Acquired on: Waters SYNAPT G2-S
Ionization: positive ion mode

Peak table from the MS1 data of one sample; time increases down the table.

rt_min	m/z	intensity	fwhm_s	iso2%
9.39	734.3564	2.0e3	17	-
9.45	772.3980	4.8e3	21	-
9.45	297.0573	4.8e3	67	-
9.45	154.9827	3.2e3	60	-
9.52	758.3859	4.9e3	18	-
9.66	840.4157	9.9e3	35	-
9.75	735.3592	1.1e4	36	-
9.75	847.4052	1.1e4	40	-
9.75	756.8894	1.1e4	22	-
9.75	822.4019	8.1e3	40	-
9.75	803.8878	7.7e3	31	-
9.75	770.6110	7.7e3	35	-
9.82	803.6269	1.1e4	27	-
9.82	783.3902	1.0e4	27	-
9.82	726.3589	1.0e4	40	-
9.82	781.3998	1.0e4	36	-
9.82	737.1312	8.6e3	17	-
9.82	805.3826	7.0e3	44	-
9.90	735.3125	1.0e4	22	-
9.90	841.4012	9.9e3	44	-
9.90	840.1952	9.9e3	35	-
9.90	796.3984	9.7e3	40	-
9.90	832.4621	8.6e3	40	-
9.90	817.3891	7.0e3	53	-
9.90	813.3911	6.6e3	58	-
9.90	818.7686	5.8e3	36	-
9.97	798.3961	9.1e3	22	-
10.03	848.2465	7.4e3	49	-
10.12	825.4011	9.0e3	58	-
10.18	835.8540	1.1e4	26	-
10.27	827.8495	5.3e3	27	-
10.48	448.2495	5.8e3	22	-
10.55	514.2801	6.7e3	22	-
10.55	574.2141	6.0e3	27	-
10.63	812.3956	2.9e3	43	-
10.69	849.3224	4.4e3	48	-
10.69	839.4324	3.9e3	39	-
10.93	848.7114	3.4e3	66	-
10.99	849.5607	4.4e3	34	-
11.05	673.2247	8.3e3	35	-
11.05	763.4048	5.2e3	66	-
11.05	848.1714	3.8e3	34	-
11.05	848.9226	3.7e3	34	-
11.05	849.1064	3.6e3	27	-
11.05	366.1374	3.2e3	26	-
11.05	836.4317	2.8e3	30	-
11.14	489.3159	7.8e3	39	-
11.14	849.6490	3.7e3	44	-
11.14	831.5047	3.5e3	39	-
11.14	825.3092	3.4e3	26	-
11.14	820.8595	3.2e3	39	-
11.14	843.4402	3.1e3	35	-
11.20	843.5749	4.1e3	38	-
11.20	846.4584	4.0e3	35	-
11.20	841.3444	3.5e3	30	-
11.20	827.9388	3.2e3	35	-
11.28	135.1168	6.7e3	34	-
11.28	303.2302	6.3e3	51	-
11.35	471.3067	1.1e4	30	-
11.35	343.2617	9.7e3	21	-
11.35	453.2969	9.3e3	34	-
11.35	175.1477	8.3e3	43	-
11.35	149.1325	4.1e3	48	-
11.43	556.2224	1.1e4	47	-
11.43	510.3158	8.6e3	26	-
11.43	465.3164	7.2e3	21	-
11.43	219.1373	2.3e3	51	-
11.49	221.1531	7.6e3	13	-
11.49	189.1634	5.3e3	51	-
11.49	231.1738	4.2e3	26	-
11.49	601.3304	4.1e3	51	-
11.49	203.1427	3.2e3	60	-
11.49	175.1117	3.1e3	48	-
11.55	504.3104	1.1e4	21	-
11.55	143.0854	1.1e4	16	-
11.55	133.1012	1.1e4	21	-
11.55	169.1009	1.1e4	21	-
11.55	131.0856	1.1e4	16	-
11.55	161.1322	1.1e4	39	-
11.55	197.1322	1.0e4	21	-
11.55	485.3223	1.0e4	21	-
11.55	155.0854	9.8e3	21	-
11.55	287.1993	9.7e3	26	-
11.55	129.0693	9.3e3	25	-
11.55	229.1577	8.7e3	30	-
11.55	105.0700	8.4e3	21	-
11.55	107.0857	6.2e3	25	-
11.55	251.1787	5.4e3	60	-
11.55	243.1739	5.4e3	21	-
11.55	109.1014	4.7e3	65	-
11.55	249.1843	4.5e3	46	-
11.55	233.1530	4.5e3	30	-
11.55	285.1836	4.3e3	56	-
11.55	269.1894	3.6e3	51	-
11.55	189.1270	3.4e3	69	-
11.55	215.1427	3.3e3	48	-
11.55	123.1171	3.1e3	60	-
11.55	231.1366	2.2e3	39	-
11.64	532.2982	7.7e3	26	-
11.64	560.2611	4.6e3	43	-
